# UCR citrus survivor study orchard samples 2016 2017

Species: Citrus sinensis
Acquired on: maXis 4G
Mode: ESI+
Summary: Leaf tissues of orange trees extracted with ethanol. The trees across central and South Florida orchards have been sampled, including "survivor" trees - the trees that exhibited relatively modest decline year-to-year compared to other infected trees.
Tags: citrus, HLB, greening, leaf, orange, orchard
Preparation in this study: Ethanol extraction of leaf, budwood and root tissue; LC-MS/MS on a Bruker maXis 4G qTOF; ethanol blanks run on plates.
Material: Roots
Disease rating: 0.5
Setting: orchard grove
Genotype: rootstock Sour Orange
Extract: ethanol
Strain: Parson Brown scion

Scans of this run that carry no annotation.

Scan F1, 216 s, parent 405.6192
peak_list = [(105.018, 434), (121.023, 283), (175.042, 585), (207.064, 1000), (208.071, 236), (213.071, 236), (218.070, 292), (229.090, 236), (251.080, 264), (268.088, 406), (275.105, 387), (277.180, 255), (279.041, 330), (283.091, 311), (283.710, 368), (292.122, 340), (294.058, 264), (303.998, 321), (310.057, 311), (326.360, 245), (339.994, 245), (341.859, 245), (355.158, 245), (362.143, 406), (376.666, 472), (377.165, 292), (383.855, 274), (386.909, 255)]

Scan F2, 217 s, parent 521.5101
peak_list = [(168.974, 253), (177.055, 203), (187.087, 143), (202.008, 189), (205.048, 350), (210.074, 166), (223.043, 157), (257.080, 263), (264.988, 161), (275.093, 760), (354.657, 184), (376.672, 1000), (376.744, 152), (377.171, 373), (395.479, 180), (400.137, 166), (425.396, 194), (443.137, 152), (446.861, 152), (462.205, 194), (476.349, 157), (481.202, 171), (498.492, 747), (498.998, 166), (507.493, 419), (508.001, 235), (516.502, 194), (518.270, 157)]

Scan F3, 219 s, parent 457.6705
peak_list = [(116.985, 648), (130.068, 1000), (159.078, 537), (159.091, 537), (163.080, 537), (180.083, 611), (207.102, 500), (261.049, 574), (266.112, 926), (285.036, 611), (291.358, 481), (303.140, 555), (312.115, 593), (322.119, 703), (337.080, 481), (338.072, 778), (351.123, 666), (370.110, 481), (386.162, 981), (388.124, 630), (400.163, 741), (409.187, 518), (410.826, 666), (413.127, 500), (437.154, 648), (442.833, 537), (444.820, 481), (455.974, 500)]

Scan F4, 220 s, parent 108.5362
peak_list = [(80.046, 419), (85.945, 256), (87.007, 768), (96.010, 1000), (104.036, 302)]

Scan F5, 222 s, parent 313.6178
peak_list = [(98.974, 158), (116.985, 232), (134.996, 252), (149.061, 775), (153.008, 134), (157.107, 144), (158.010, 134), (163.113, 185), (183.075, 128), (186.027, 124), (196.127, 225), (199.063, 141), (215.085, 235), (224.076, 138), (229.064, 191), (229.100, 1000), (231.084, 269), (232.091, 134), (241.090, 151), (244.721, 124), (249.097, 168), (259.112, 480), (263.093, 238), (270.102, 174), (272.095, 262), (275.167, 124), (280.117, 275), (281.097, 342)]

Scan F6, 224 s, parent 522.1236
peak_list = [(228.068, 26), (230.046, 22), (231.054, 41), (256.136, 46), (259.048, 42), (274.071, 1000), (275.072, 131), (478.129, 24), (498.491, 66), (507.496, 73), (508.002, 20), (509.981, 26), (522.122, 570)]

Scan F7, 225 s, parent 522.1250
peak_list = [(182.089, 36), (185.081, 58), (224.103, 44), (231.052, 104), (250.198, 35), (256.132, 183), (257.136, 78), (273.003, 35), (274.007, 41), (274.071, 1000), (274.127, 41), (275.076, 126), (276.116, 50), (308.068, 45), (327.085, 37), (360.873, 37), (389.481, 36), (409.129, 35), (431.158, 55), (442.142, 41), (445.135, 38), (498.481, 59), (498.509, 75), (506.840, 51), (507.484, 77), (507.945, 37), (507.994, 86), (522.126, 719)]

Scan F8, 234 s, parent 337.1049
peak_list = [(107.079, 40), (126.038, 50), (146.109, 38), (151.050, 34), (161.132, 49), (162.134, 29), (175.036, 49), (183.012, 28), (190.089, 31), (203.069, 31), (209.151, 29), (211.042, 50), (231.108, 32), (238.987, 34), (252.903, 37), (262.975, 35), (269.922, 41), (287.901, 41), (290.896, 31), (294.926, 112), (295.932, 46), (296.922, 34), (300.121, 29), (310.899, 34), (326.041, 34), (333.073, 38), (333.883, 34), (337.105, 1000)]

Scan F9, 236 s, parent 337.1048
peak_list = [(75.063, 61), (163.073, 38), (181.096, 42), (187.000, 54), (200.044, 40), (221.994, 42), (222.062, 69), (241.017, 55), (245.108, 38), (270.144, 48), (270.931, 48), (277.177, 69), (279.075, 48), (281.089, 48), (294.927, 44), (297.115, 65), (298.948, 44), (303.123, 48), (305.914, 42), (306.755, 57), (311.064, 65), (312.881, 42), (312.918, 42), (313.926, 40), (326.916, 63), (329.101, 50), (335.215, 38), (337.103, 1000)]

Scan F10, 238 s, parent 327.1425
peak_list = [(121.016, 36), (129.066, 47), (131.052, 31), (143.044, 31), (185.064, 54), (212.991, 31), (213.075, 45), (214.081, 76), (223.094, 43), (230.118, 32), (243.103, 116), (244.109, 41), (259.030, 34), (259.093, 32), (261.111, 61), (268.061, 32), (269.989, 33), (280.071, 37), (284.102, 83), (285.113, 37), (295.074, 36), (297.068, 40), (298.107, 55), (302.209, 36), (311.090, 65), (312.085, 95), (321.061, 35), (327.143, 1000)]

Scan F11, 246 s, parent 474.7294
peak_list = [(145.067, 26), (203.092, 28), (219.018, 28), (222.116, 22), (252.132, 33), (267.834, 24), (272.135, 20), (305.815, 20), (326.147, 20), (380.345, 21), (411.217, 27), (413.755, 26), (416.181, 22), (422.200, 20), (439.811, 21), (452.133, 20), (452.427, 22), (452.863, 24), (453.102, 21), (458.197, 21), (459.720, 47), (460.731, 31), (465.724, 115), (466.233, 83), (466.748, 24), (468.233, 43), (473.136, 21), (474.730, 1000)]

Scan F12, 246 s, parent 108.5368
peak_list = [(95.033, 99), (96.009, 256), (98.510, 1000), (100.023, 113), (105.522, 108)]
